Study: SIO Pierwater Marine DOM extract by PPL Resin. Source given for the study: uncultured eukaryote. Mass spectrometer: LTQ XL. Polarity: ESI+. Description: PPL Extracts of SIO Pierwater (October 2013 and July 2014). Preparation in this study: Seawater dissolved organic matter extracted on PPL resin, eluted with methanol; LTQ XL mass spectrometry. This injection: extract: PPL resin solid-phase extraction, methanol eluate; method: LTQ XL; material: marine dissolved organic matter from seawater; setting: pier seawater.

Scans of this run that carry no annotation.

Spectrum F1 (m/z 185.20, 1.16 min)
  170.177(8)
  167.062(57)
  157.153(46)
  153.003(100)
  143.128(17)
  139.052(6)
  135.042(10)
  129.099(6)
  125.130(28)
  111.076(6)
  109.140(5)

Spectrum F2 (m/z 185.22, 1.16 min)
  170.190(24)
  168.034(4)
  167.083(34)
  157.048(55)
  155.125(5)
  153.150(100)
  143.152(11)
  135.112(22)
  129.057(11)
  125.073(43)
  111.053(8)

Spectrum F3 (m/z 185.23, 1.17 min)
  170.092(12)
  169.199(4)
  167.042(66)
  157.101(36)
  153.033(100)
  149.101(5)
  143.049(15)
  139.093(9)
  134.984(7)
  129.079(7)
  125.105(27)
  111.001(8)
  107.078(4)

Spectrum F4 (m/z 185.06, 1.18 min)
  171.171(4)
  170.211(19)
  168.167(8)
  167.193(100)
  156.992(74)
  155.181(5)
  149.125(8)
  147.865(4)
  143.074(19)
  139.169(17)
  135.083(19)
  128.969(14)
  125.008(38)
  121.097(6)
  111.142(9)
  107.132(5)
  97.002(5)

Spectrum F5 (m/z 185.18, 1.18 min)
  170.111(9)
  168.153(6)
  167.024(54)
  157.145(48)
  152.997(100)
  149.142(8)
  143.120(11)
  139.132(8)
  134.930(7)
  129.108(8)
  125.108(29)
  111.107(7)

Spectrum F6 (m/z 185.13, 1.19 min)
  170.112(10)
  167.087(63)
  157.095(38)
  153.072(100)
  149.180(5)
  143.134(10)
  135.025(10)
  129.135(9)
  125.126(33)
  111.111(8)

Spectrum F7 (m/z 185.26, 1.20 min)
  170.084(18)
  167.147(58)
  157.163(45)
  153.052(100)
  149.067(4)
  143.122(19)
  141.117(4)
  139.045(9)
  135.140(9)
  129.072(7)
  125.068(30)
  111.088(7)
  107.091(5)

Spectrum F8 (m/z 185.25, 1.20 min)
  170.104(10)
  167.137(58)
  157.060(30)
  153.117(100)
  149.153(5)
  143.187(6)
  139.149(9)
  135.039(6)
  129.117(4)
  125.037(29)
  111.063(8)

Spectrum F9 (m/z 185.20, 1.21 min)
  170.141(13)
  167.100(60)
  157.100(48)
  153.030(100)
  143.051(20)
  142.032(5)
  141.064(6)
  139.045(7)
  135.135(12)
  129.064(9)
  125.139(27)
  111.151(8)

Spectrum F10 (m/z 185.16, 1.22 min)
  170.216(5)
  166.980(47)
  157.153(46)
  153.011(100)
  143.123(19)
  141.167(5)
  139.147(10)
  135.181(5)
  129.058(10)
  125.132(25)
  111.044(8)
  107.099(4)

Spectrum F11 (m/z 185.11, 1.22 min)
  170.183(29)
  167.064(64)
  157.128(61)
  153.064(100)
  143.165(19)
  142.101(5)
  139.174(10)
  135.048(7)
  129.140(6)
  124.987(33)
  111.111(7)
  107.085(5)

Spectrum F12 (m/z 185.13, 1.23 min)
  170.170(17)
  167.130(64)
  157.099(48)
  153.104(100)
  149.162(8)
  143.185(11)
  134.881(7)
  129.034(13)
  125.034(30)
  111.137(9)
  107.129(4)
  97.132(5)

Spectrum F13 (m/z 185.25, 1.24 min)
  170.198(11)
  167.126(60)
  157.115(55)
  153.015(100)
  143.171(18)
  135.100(9)
  129.086(7)
  127.154(6)
  125.134(34)
  111.090(9)

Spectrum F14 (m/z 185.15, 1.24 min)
  168.100(6)
  167.104(83)
  162.796(5)
  157.166(44)
  153.108(100)
  149.101(11)
  143.159(28)
  139.120(6)
  135.042(10)
  129.126(8)
  125.034(26)
  107.128(4)
  97.131(5)

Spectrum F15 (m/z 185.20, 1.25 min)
  170.101(12)
  167.043(63)
  157.183(34)
  153.047(100)
  143.158(9)
  139.041(7)
  135.065(9)
  129.137(6)
  127.001(5)
  125.116(23)
  111.067(6)

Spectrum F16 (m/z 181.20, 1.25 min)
  166.192(5)
  164.087(5)
  163.090(100)
  153.061(32)
  149.053(87)
  145.149(6)
  139.032(28)
  137.155(7)
  135.172(31)
  125.104(11)
  123.084(10)
  121.161(39)
  107.120(9)

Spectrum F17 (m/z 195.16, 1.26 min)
  180.132(9)
  178.138(13)
  177.071(100)
  167.103(43)
  163.106(95)
  159.166(6)
  153.060(37)
  151.105(13)
  149.103(18)
  139.037(9)
  137.162(9)
  135.118(68)
  133.137(5)
  125.127(5)
  123.125(5)
  121.092(15)
  119.056(5)
  107.131(7)

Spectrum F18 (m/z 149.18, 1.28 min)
  134.080(6)
  131.100(27)
  121.081(100)
  106.973(21)
  105.068(14)
  93.093(23)

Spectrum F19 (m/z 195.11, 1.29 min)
  180.158(7)
  178.213(9)
  177.120(100)
  167.047(55)
  163.053(97)
  159.067(6)
  153.162(45)
  152.156(8)
  151.147(13)
  137.138(13)
  136.163(5)
  135.024(71)
  133.140(6)
  125.144(7)
  121.146(19)
  119.113(5)
  109.044(6)

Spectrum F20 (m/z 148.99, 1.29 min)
  133.083(6)
  131.151(14)
  121.135(100)
  119.134(6)
  107.064(20)
  105.930(5)
  93.120(27)

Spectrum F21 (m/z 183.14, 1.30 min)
  166.157(5)
  165.059(60)
  155.036(34)
  153.050(5)
  151.026(100)
  147.167(6)
  141.095(18)
  139.088(5)
  137.134(17)
  127.082(8)
  125.109(5)
  123.121(57)
  109.073(21)
  95.043(5)
  87.038(5)

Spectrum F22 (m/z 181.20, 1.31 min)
  166.116(6)
  164.145(7)
  163.040(100)
  153.165(32)
  148.994(77)
  145.122(7)
  139.117(24)
  136.945(8)
  135.085(22)
  125.146(12)
  123.081(11)
  121.064(39)
  111.108(5)
  107.063(7)
  94.969(5)
  93.058(4)

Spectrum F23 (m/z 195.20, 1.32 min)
  180.215(10)
  178.206(10)
  177.162(100)
  167.089(54)
  163.050(97)
  153.182(46)
  152.048(6)
  151.148(11)
  149.066(18)
  139.115(17)
  137.114(8)
  135.139(72)
  133.110(4)
  125.093(7)
  123.076(5)
  121.101(12)
  107.068(11)

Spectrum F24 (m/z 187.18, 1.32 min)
  172.066(22)
  170.839(5)
  170.048(9)
  169.165(33)
  159.076(100)
  158.024(5)
  157.133(6)
  155.011(72)
  145.063(40)
  144.035(4)
  143.127(8)
  141.060(9)
  131.170(15)
  127.164(13)
  117.014(6)
  105.060(6)

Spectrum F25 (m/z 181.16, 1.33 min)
  166.205(5)
  164.193(6)
  163.052(100)
  153.169(34)
  148.992(83)
  145.187(5)
  139.110(26)
  137.140(7)
  135.148(26)
  125.091(9)
  123.069(14)
  121.101(43)
  111.064(4)
  107.040(11)
  93.069(5)

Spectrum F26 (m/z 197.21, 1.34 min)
  182.063(14)
  180.113(8)
  179.093(100)
  169.153(33)
  167.092(7)
  165.107(95)
  161.174(13)
  155.146(19)
  153.083(9)
  141.137(8)
  139.128(20)
  137.137(39)
  135.062(18)
  127.133(5)
  123.106(14)
  119.157(5)
  109.099(6)
  95.095(5)

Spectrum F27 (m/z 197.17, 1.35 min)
  182.137(9)
  180.114(7)
  179.167(100)
  169.132(40)
  167.175(5)
  165.026(94)
  161.163(14)
  155.119(17)
  153.102(6)
  151.151(18)
  141.103(7)
  139.027(25)
  137.111(49)
  135.177(22)
  123.158(21)
  121.140(5)
  119.042(8)
  109.110(5)

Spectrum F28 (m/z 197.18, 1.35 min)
  182.174(15)
  180.135(7)
  179.186(100)
  169.178(41)
  167.143(4)
  165.041(92)
  161.147(13)
  155.170(23)
  141.056(7)
  139.111(19)
  137.088(32)
  135.115(25)
  123.056(20)
  119.121(7)
  107.083(4)

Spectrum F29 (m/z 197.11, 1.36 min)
  182.063(16)
  179.052(100)
  169.074(35)
  167.212(5)
  165.043(77)
  161.061(11)
  155.205(13)
  153.203(5)
  151.161(11)
  139.053(16)
  137.091(35)
  135.175(21)
  133.094(5)
  123.164(17)
  119.148(8)
  109.052(7)

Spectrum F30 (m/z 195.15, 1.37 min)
  180.082(15)
  178.099(9)
  177.084(100)
  167.141(45)
  165.165(6)
  163.066(90)
  159.177(5)
  153.137(43)
  151.056(15)
  149.145(19)
  139.126(12)
  137.089(8)
  135.112(60)
  133.020(5)
  125.074(7)
  123.084(6)
  121.056(17)
  107.026(6)

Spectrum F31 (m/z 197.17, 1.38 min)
  182.204(13)
  181.048(4)
  180.101(6)
  179.196(100)
  169.107(36)
  167.121(5)
  165.020(83)
  161.101(10)
  155.178(16)
  154.128(5)
  153.108(4)
  147.096(5)
  139.119(23)
  137.094(38)
  135.181(16)
  123.097(13)
  109.145(7)
  107.135(4)

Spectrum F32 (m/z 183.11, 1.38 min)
  168.004(10)
  166.139(9)
  165.154(65)
  155.100(38)
  151.068(100)
  147.089(7)
  141.080(19)
  137.092(18)
  127.082(7)
  125.088(10)
  123.115(49)
  109.113(22)
  95.121(8)
  87.013(6)

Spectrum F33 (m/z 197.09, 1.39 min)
  182.124(16)
  181.173(6)
  180.073(11)
  179.090(100)
  178.060(17)
  169.201(33)
  167.044(5)
  165.068(85)
  161.128(11)
  155.158(12)
  154.068(5)
  151.127(17)
  141.074(9)
  139.084(24)
  137.108(42)
  135.167(19)
  119.083(7)
  107.085(5)

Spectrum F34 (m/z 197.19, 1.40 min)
  182.070(7)
  180.209(8)
  179.092(100)
  169.024(44)
  165.107(94)
  161.149(15)
  155.100(16)
  153.083(6)
  151.154(14)
  141.111(7)
  139.166(19)
  137.154(39)
  135.087(29)
  123.164(21)
  119.097(4)
  108.996(8)

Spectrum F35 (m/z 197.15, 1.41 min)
  182.098(8)
  180.198(9)
  179.075(100)
  169.067(32)
  165.037(89)
  161.006(16)
  155.088(21)
  151.126(13)
  147.018(7)
  140.999(10)
  139.078(19)
  137.142(40)
  135.047(26)
  123.051(22)
  119.147(8)
  109.044(9)

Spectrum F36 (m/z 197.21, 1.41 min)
  183.073(5)
  182.099(12)
  179.179(100)
  169.148(45)
  167.157(8)
  165.080(85)
  161.020(14)
  155.145(18)
  154.157(5)
  153.148(6)
  151.126(13)
  141.154(11)
  139.034(31)
  137.049(43)
  135.112(27)
  123.061(20)
  121.161(5)
  118.977(6)

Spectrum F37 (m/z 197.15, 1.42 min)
  182.181(28)
  179.169(100)
  169.122(56)
  167.183(10)
  165.056(93)
  161.190(12)
  155.186(39)
  153.083(8)
  151.131(16)
  147.011(9)
  141.134(8)
  139.038(20)
  136.983(42)
  132.971(5)
  124.911(6)
  123.043(14)
  119.103(6)
  109.044(9)

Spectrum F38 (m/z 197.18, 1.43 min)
  182.164(16)
  181.148(5)
  180.120(9)
  179.141(100)
  168.998(55)
  167.124(5)
  165.162(76)
  161.166(10)
  155.177(20)
  151.161(10)
  143.118(4)
  141.009(12)
  139.029(22)
  137.086(36)
  135.156(19)
  123.108(16)

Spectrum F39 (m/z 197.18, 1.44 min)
  182.184(6)
  180.184(7)
  179.079(100)
  169.164(33)
  165.128(92)
  161.081(13)
  155.012(21)
  151.176(16)
  147.165(5)
  141.030(8)
  139.129(25)
  137.142(38)
  135.099(22)
  123.060(17)
  119.111(4)

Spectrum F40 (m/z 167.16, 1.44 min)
  152.166(5)
  150.171(16)
  149.130(100)
  138.925(79)
  137.010(12)
  135.021(79)
  131.119(5)
  125.146(73)
  123.090(17)
  121.128(25)
  111.112(18)
  108.960(10)
  95.026(11)

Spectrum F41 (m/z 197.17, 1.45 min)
  182.121(14)
  179.139(100)
  169.104(40)
  167.138(6)
  165.076(73)
  161.179(9)
  155.153(17)
  151.191(11)
  147.137(4)
  141.050(9)
  139.068(24)
  137.041(35)
  125.117(4)
  123.097(15)
  109.128(7)

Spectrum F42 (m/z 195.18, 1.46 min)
  180.106(11)
  178.115(10)
  177.162(100)
  167.054(56)
  163.118(95)
  159.119(8)
  153.094(45)
  152.176(7)
  151.142(17)
  149.080(20)
  139.046(14)
  137.093(13)
  135.025(82)
  125.138(5)
  123.063(7)
  121.147(12)
  107.109(7)

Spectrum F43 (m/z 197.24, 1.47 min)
  183.038(7)
  182.012(8)
  180.063(7)
  179.061(100)
  169.125(30)
  167.079(5)
  165.113(81)
  161.206(14)
  155.063(15)
  153.099(5)
  151.123(14)
  141.119(7)
  138.995(24)
  137.056(39)
  133.136(4)
  123.099(16)
  119.101(7)

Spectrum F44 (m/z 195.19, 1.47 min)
  180.143(13)
  178.157(8)
  177.116(100)
  167.077(57)
  165.068(8)
  163.136(96)
  159.103(8)
  153.061(47)
  152.092(6)
  151.161(15)
  149.095(27)
  139.156(11)
  136.131(5)
  135.153(55)
  125.129(8)
  121.040(11)
  111.097(4)
  107.106(10)

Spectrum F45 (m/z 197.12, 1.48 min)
  182.204(9)
  180.131(5)
  179.119(100)
  169.087(27)
  164.987(85)
  161.083(11)
  155.098(14)
  153.140(7)
  151.072(12)
  146.951(5)
  141.142(10)
  139.099(20)
  137.018(36)
  135.104(22)
  133.049(5)
  123.055(23)
  121.112(6)
  119.130(8)

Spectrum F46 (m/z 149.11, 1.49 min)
  131.093(33)
  121.027(100)
  107.062(34)
  105.014(20)
  93.043(26)
  90.892(5)

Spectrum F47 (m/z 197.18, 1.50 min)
  182.110(8)
  180.141(7)
  179.112(100)
  169.019(32)
  165.041(100)
  161.137(12)
  155.132(15)
  151.168(8)
  141.020(9)
  139.054(20)
  137.123(39)
  135.170(20)
  123.056(23)
  119.101(6)
  109.087(6)

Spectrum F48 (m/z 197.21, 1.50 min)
  182.143(6)
  179.095(100)
  169.128(26)
  165.070(91)
  161.106(10)
  155.077(10)
  153.108(5)
  151.051(14)
  141.054(6)
  139.133(15)
  137.084(36)
  135.130(17)
  123.123(17)
  119.044(5)
  109.125(7)

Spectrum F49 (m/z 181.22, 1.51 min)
  166.061(6)
  164.094(5)
  163.072(100)
  153.050(26)
  149.052(83)
  145.153(5)
  139.099(24)
  137.142(8)
  135.171(20)
  125.092(8)
  123.151(8)
  121.068(37)
  111.117(4)
  107.093(9)
  93.108(4)

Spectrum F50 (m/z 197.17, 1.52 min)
  182.146(11)
  180.204(5)
  179.108(100)
  167.138(6)
  165.032(81)
  161.098(8)
  155.165(14)
  153.068(4)
  141.091(8)
  139.104(19)
  137.094(35)
  123.074(16)
  109.056(8)

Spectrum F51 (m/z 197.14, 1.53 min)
  182.165(16)
  180.132(9)
  179.082(100)
  169.033(49)
  167.030(8)
  165.034(73)
  161.148(10)
  154.979(17)
  153.147(4)
  151.138(11)
  141.083(12)
  139.134(25)
  137.019(44)
  135.071(19)
  123.108(17)
  121.142(4)
  119.130(6)
  109.078(10)

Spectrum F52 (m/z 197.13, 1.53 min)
  182.151(11)
  179.100(89)
  169.114(28)
  165.100(100)
  161.093(8)
  155.096(15)
  151.075(11)
  141.170(4)
  139.090(14)
  136.999(38)
  135.106(19)
  123.104(20)
  119.073(5)
  109.062(7)

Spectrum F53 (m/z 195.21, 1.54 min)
  181.152(8)
  180.036(12)
  178.150(8)
  177.068(100)
  167.027(39)
  165.126(6)
  163.024(92)
  153.171(39)
  152.179(7)
  151.134(14)
  149.156(22)
  139.140(13)
  137.001(9)
  135.059(61)
  133.129(6)
  125.146(5)
  121.140(14)
  111.059(4)

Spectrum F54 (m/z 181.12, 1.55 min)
  166.023(5)
  164.146(11)
  163.089(100)
  153.105(35)
  151.074(4)
  149.031(79)
  139.097(30)
  135.158(31)
  125.106(12)
  123.157(10)
  121.112(44)
  111.118(8)
  107.138(12)
  95.037(5)
  92.978(5)

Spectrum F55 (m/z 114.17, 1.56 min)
  97.033(37)
  96.089(100)
  85.947(25)
  84.065(5)
  82.058(24)
  79.107(35)
  69.075(13)
  68.080(5)

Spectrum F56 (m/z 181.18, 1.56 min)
  166.048(5)
  164.153(5)
  163.111(100)
  153.073(30)
  151.169(4)
  149.049(80)
  139.144(24)
  137.148(6)
  135.087(26)
  125.091(12)
  121.041(41)
  111.024(4)
  109.084(5)
  107.124(8)
  95.125(5)
  93.097(4)

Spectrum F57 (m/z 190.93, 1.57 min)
  176.131(7)
  175.192(7)
  173.035(100)
  172.076(23)
  163.062(47)
  162.088(21)
  161.153(7)
  159.049(19)
  158.083(17)
  149.102(23)
  148.143(9)
  147.096(43)
  145.140(11)
  131.047(22)
  130.141(6)
  121.086(10)
  116.989(4)
  111.010(5)

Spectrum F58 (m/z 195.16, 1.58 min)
  180.164(10)
  178.159(8)
  177.110(100)
  167.183(46)
  165.176(8)
  163.107(91)
  153.090(37)
  151.077(13)
  149.128(16)
  139.122(10)
  137.009(5)
  135.121(73)
  133.160(5)
  125.105(8)
  123.124(7)
  121.124(14)
  107.085(7)
  89.090(4)

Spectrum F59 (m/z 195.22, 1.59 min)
  180.161(9)
  178.200(4)
  177.120(100)
  167.071(41)
  163.073(93)
  153.145(38)
  152.166(6)
  151.049(20)
  149.079(21)
  139.185(11)
  135.053(62)
  133.078(4)
  125.133(4)
  123.054(6)
  121.096(9)
  106.933(5)

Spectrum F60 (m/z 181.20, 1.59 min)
  166.173(4)
  164.132(8)
  163.036(100)
  153.046(28)
  149.000(74)
  145.146(5)
  139.133(25)
  137.068(7)
  135.135(21)
  125.143(9)
  123.120(8)
  121.053(39)
  107.107(8)

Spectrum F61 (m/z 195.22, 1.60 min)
  180.197(18)
  178.179(14)
  177.094(100)
  167.117(57)
  165.020(6)
  163.105(87)
  159.065(6)
  153.090(44)
  152.036(6)
  151.048(16)
  149.074(17)
  139.159(15)
  137.065(6)
  135.128(74)
  123.121(4)
  121.145(18)

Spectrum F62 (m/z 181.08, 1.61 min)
  165.955(5)
  164.151(8)
  163.062(100)
  153.106(31)
  149.100(70)
  145.139(7)
  137.170(7)
  135.073(30)
  125.150(10)
  123.064(12)
  121.076(40)
  111.065(5)
  107.044(9)

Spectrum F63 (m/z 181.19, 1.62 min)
  164.106(6)
  163.069(100)
  153.123(26)
  148.995(67)
  145.159(6)
  139.132(28)
  137.098(9)
  135.170(23)
  125.098(9)
  123.043(10)
  121.029(41)
  111.112(4)
  107.125(10)

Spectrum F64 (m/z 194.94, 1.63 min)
  180.120(9)
  178.130(9)
  177.076(100)
  176.108(44)
  167.097(43)
  165.120(7)
  163.044(86)
  162.104(33)
  153.169(36)
  152.171(14)
  151.111(17)
  149.038(21)
  139.118(11)
  137.098(8)
  135.136(55)
  134.105(11)
  132.950(8)
  121.122(12)

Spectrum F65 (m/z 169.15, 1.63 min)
  154.826(6)
  154.072(37)
  151.077(49)
  141.127(100)
  139.031(18)
  137.073(83)
  135.081(13)
  133.116(13)
  131.045(5)
  127.152(29)
  123.008(37)
  113.087(12)
  111.011(7)
  108.991(64)
  107.108(6)
  95.064(9)
  83.068(5)

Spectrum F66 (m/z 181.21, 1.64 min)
  166.160(6)
  164.172(9)
  163.080(100)
  153.093(29)
  149.114(85)
  145.130(6)
  139.090(21)
  137.139(8)
  135.111(24)
  123.076(10)
  121.070(39)

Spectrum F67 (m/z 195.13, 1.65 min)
  180.028(9)
  178.135(5)
  177.096(100)
  167.073(41)
  165.182(9)
  163.048(97)
  153.045(47)
  151.122(7)
  149.157(19)
  139.049(11)
  135.133(74)
  125.164(7)
  123.159(5)
  121.131(16)
  117.083(4)
  109.081(4)
  107.105(7)

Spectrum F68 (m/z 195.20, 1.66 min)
  180.191(10)
  178.094(8)
  177.050(100)
  167.079(44)
  165.071(5)
  163.101(86)
  159.173(5)
  153.145(41)
  152.026(6)
  151.026(12)
  149.108(16)
  139.103(9)
  137.152(7)
  135.056(59)
  133.157(5)
  125.067(10)
  123.133(6)
  121.117(13)

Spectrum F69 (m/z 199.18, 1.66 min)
  184.131(21)
  182.067(8)
  181.102(100)
  171.154(83)
  170.071(10)
  169.177(10)
  168.145(7)
  167.165(71)
  163.117(13)
  157.156(30)
  156.156(9)
  155.154(11)
  153.116(11)
  148.950(8)
  143.166(17)
  141.181(6)
  139.172(34)
  125.139(17)

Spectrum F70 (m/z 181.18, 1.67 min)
  166.175(4)
  164.060(9)
  163.058(100)
  153.064(32)
  149.076(78)
  145.091(9)
  139.154(28)
  137.180(4)
  135.131(24)
  125.084(10)
  123.041(9)
  121.094(41)
  111.081(5)
  109.122(5)
  107.055(9)
  93.006(5)

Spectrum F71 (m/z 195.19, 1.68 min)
  180.149(10)
  178.037(8)
  177.090(94)
  166.950(46)
  165.179(7)
  163.060(100)
  159.048(6)
  153.115(49)
  151.134(14)
  149.140(16)
  139.115(11)
  137.070(8)
  135.028(68)
  133.125(8)
  125.153(9)
  121.070(16)
  111.102(5)
  107.102(7)

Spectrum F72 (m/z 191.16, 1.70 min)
  174.206(6)
  173.004(100)
  163.108(40)
  161.143(4)
  159.068(29)
  149.111(19)
  146.956(55)
  145.156(17)
  135.043(11)
  133.062(5)
  131.041(19)
  111.047(5)

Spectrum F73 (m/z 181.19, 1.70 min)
  164.166(7)
  163.061(100)
  153.130(27)
  149.091(78)
  139.044(28)
  137.085(5)
  135.092(27)
  125.143(9)
  122.995(11)
  121.114(37)
  107.093(8)
  95.126(5)
  93.071(6)

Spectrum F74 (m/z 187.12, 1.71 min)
  172.145(29)
  169.131(33)
  159.051(100)
  158.050(5)
  157.165(4)
  155.006(62)
  145.077(36)
  143.148(8)
  131.125(12)
  126.924(21)
  104.959(4)
